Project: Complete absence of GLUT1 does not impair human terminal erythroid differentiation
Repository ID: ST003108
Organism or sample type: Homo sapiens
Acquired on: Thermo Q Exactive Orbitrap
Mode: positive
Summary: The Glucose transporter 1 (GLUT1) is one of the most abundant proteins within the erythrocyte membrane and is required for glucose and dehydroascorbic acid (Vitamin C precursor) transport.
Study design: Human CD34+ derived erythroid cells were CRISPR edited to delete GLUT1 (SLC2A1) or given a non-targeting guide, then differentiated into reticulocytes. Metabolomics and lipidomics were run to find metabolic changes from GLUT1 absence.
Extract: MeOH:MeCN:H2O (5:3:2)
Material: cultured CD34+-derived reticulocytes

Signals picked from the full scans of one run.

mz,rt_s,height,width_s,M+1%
857.266,232,1.0e5,3,-
69.071,232,6.1e4,3,-
308.857,232,1.7e5,10,-
173.960,233,2.1e5,14,-
314.849,234,1.2e5,16,-
779.790,234,1.1e5,4,-
310.855,234,1.0e5,13,-
413.761,234,7.1e4,2,-
952.520,234,4.9e4,3,-
166.983,234,7.0e4,17,-
130.050,234,6.2e4,7,-
779.244,234,6.2e4,3,-
270.886,234,1.5e5,2,-
213.889,234,1.5e5,7,-
160.964,234,8.5e4,3,-
264.886,234,7.2e4,4,-
247.943,235,2.3e5,11,-
242.883,235,2.3e5,8,-
143.039,235,2.2e5,17,-
303.883,235,2.0e5,7,-
254.915,235,1.6e5,7,-
153.959,235,1.5e5,9,-
420.787,235,1.5e5,8,-
119.025,235,1.2e5,4,-
173.956,235,1.1e5,7,-
108.525,235,1.0e5,9,-
102.128,235,1.0e5,4,-
714.892,235,9.0e4,3,-
136.062,235,6.2e4,10,-
151.986,235,6.0e4,2,-
80.050,235,9.2e4,34,-
433.818,235,6.1e4,4,-
263.889,235,4.7e4,6,-
129.934,235,2.4e5,15,-
142.956,235,1.5e5,10,-
714.474,235,1.3e5,5,-
236.833,235,1.2e5,10,-
714.641,235,9.3e4,5,-
87.506,235,6.9e4,2,-
70.959,235,6.0e4,2,-
184.989,236,1.3e5,9,-
301.886,236,1.2e5,6,-
395.795,236,1.0e5,6,-
294.863,236,9.6e4,6,-
250.385,236,9.5e4,8,-
90.904,236,8.9e4,13,-
157.006,236,8.7e4,2,-
387.813,236,7.8e4,8,-
74.097,236,7.2e4,3,-
267.831,236,7.0e4,8,-
354.768,236,2.1e5,10,-
129.959,236,2.0e5,7,-
291.884,236,1.9e5,10,-
313.928,236,1.6e5,4,-
299.912,236,1.6e5,12,-
180.022,236,1.3e5,4,-
366.797,236,1.2e5,6,-
300.897,236,1.2e5,16,-
505.748,236,1.2e5,6,-
582.657,236,1.1e5,3,-
285.399,236,1.0e5,7,-
160.972,236,9.2e4,10,-
306.894,236,8.8e4,10,-
135.970,236,6.4e4,3,-
404.816,236,6.1e4,8,-
89.484,236,5.0e4,5,-
71.930,236,4.9e4,3,-
224.011,236,2.3e5,7,-
157.974,236,2.1e5,12,-
234.956,236,2.0e5,12,-
779.425,236,1.8e5,2,-
316.891,236,1.4e5,9,-
126.955,236,1.4e5,6,-
364.797,236,1.3e5,8,-
230.890,236,1.2e5,18,-
109.962,236,1.1e5,12,-
199.001,236,8.9e4,12,-
167.982,236,8.7e4,3,-
120.969,236,7.9e4,3,-
462.726,236,6.9e4,7,-
121.957,236,6.7e4,15,-
109.989,236,6.6e4,8,-
142.110,236,6.3e4,3,-
495.719,236,5.7e4,7,-
217.860,236,5.5e4,16,-
168.998,237,8.1e4,8,-
94.547,237,7.6e4,5,-
390.837,237,6.5e4,4,-
179.991,237,5.3e4,2,-
78.500,237,1.9e5,11,-
105.954,237,1.6e5,13,-
295.870,237,1.5e5,10,-
316.796,237,1.4e5,9,-
331.914,237,1.3e5,11,-
243.395,237,9.5e4,7,-
300.920,237,2.1e5,7,-
112.972,237,1.5e5,10,-
301.904,237,1.5e5,8,-
135.992,237,1.4e5,11,-
81.938,237,1.2e5,7,-
538.722,237,7.1e4,6,-
466.722,237,6.9e4,10,-
175.957,237,6.5e4,2,-
467.746,237,5.5e4,3,-
89.003,237,2.0e5,3,-
392.792,237,5.8e4,6,-
68.490,238,1.4e5,11,-
357.823,238,9.9e4,8,-
70.943,238,1.7e5,11,-
201.991,238,6.9e4,4,-
127.972,238,2.2e5,13,-
151.937,238,2.1e5,7,-
193.989,238,2.0e5,7,-
204.941,238,1.8e5,9,-
142.983,238,1.6e5,9,-
162.472,238,1.5e5,4,-
145.973,238,1.5e5,5,-
152.489,238,1.5e5,6,-
133.974,238,1.4e5,2,-
98.016,238,1.4e5,14,-
89.003,238,1.3e5,2,-
98.970,238,1.2e5,10,-
105.520,238,1.2e5,13,-
356.766,238,1.1e5,4,-
113.941,238,1.0e5,14,-
172.991,238,1.0e5,4,-
131.022,238,1.0e5,4,-
181.993,238,1.0e5,10,-
290.887,238,1.0e5,10,-
190.943,238,9.9e4,8,-
172.862,238,9.4e4,8,-
69.046,238,9.1e4,7,-
263.908,238,9.1e4,5,-
213.946,238,8.9e4,5,-
113.519,238,8.8e4,7,-
244.907,238,8.5e4,10,-
175.492,238,7.9e4,7,-
146.165,238,7.4e4,9,-
261.894,238,7.1e4,9,-
140.981,238,6.8e4,9,-
199.029,238,6.3e4,7,-
201.865,238,6.2e4,7,-
779.698,238,5.4e4,2,-
275.864,239,1.2e5,9,-
165.994,239,9.8e4,5,-
127.975,239,8.2e4,14,-
167.944,239,5.9e4,4,-
96.972,239,5.5e4,8,-
92.007,239,2.3e5,5,-
127.961,239,1.7e5,10,-
96.011,239,9.9e4,6,-
110.941,239,9.0e4,16,-
108.525,239,6.9e4,6,-
83.499,239,6.0e4,3,-
254.903,239,5.9e4,3,-
153.979,239,5.7e4,12,-
272.902,239,2.2e5,13,-
262.877,239,1.1e5,8,-
160.964,239,1.1e5,11,-
327.918,239,9.6e4,11,-
160.969,239,9.0e4,7,-
82.000,239,8.8e4,10,-
173.985,239,8.7e4,3,-
110.964,239,8.2e4,12,-
132.978,239,7.7e4,9,-
179.092,239,7.0e4,3,-
245.855,239,6.9e4,15,-
144.962,239,6.0e4,5,-
407.823,239,4.8e4,4,-
286.891,240,2.4e5,11,-
131.962,240,1.9e5,14,-
123.964,240,1.8e5,14,-
143.963,240,1.5e5,9,-
155.967,240,1.1e5,15,-
193.433,240,1.0e5,5,-
94.966,240,9.1e4,6,-
83.930,240,9.1e4,8,-
132.930,240,8.7e4,16,-
133.960,240,8.5e4,14,-
87.505,240,8.2e4,7,-
250.858,240,6.5e4,7,-
170.985,240,6.2e4,9,-
313.905,240,5.4e4,2,-
136.966,240,5.0e4,7,-
267.831,240,5.0e4,3,-
336.802,240,1.3e5,9,-
101.012,240,1.2e5,8,-
245.865,240,8.8e4,7,-
225.889,240,7.1e4,13,-
135.926,240,5.8e4,5,-
124.968,240,5.7e4,10,-
120.965,240,5.6e4,10,-
127.980,240,5.4e4,4,-
171.959,240,5.0e4,7,-
118.967,240,1.4e5,13,-
89.484,240,5.3e4,4,-
454.693,240,4.7e4,6,-
129.979,241,1.8e5,14,-
117.980,241,5.2e4,44,-
260.878,241,5.1e4,7,-
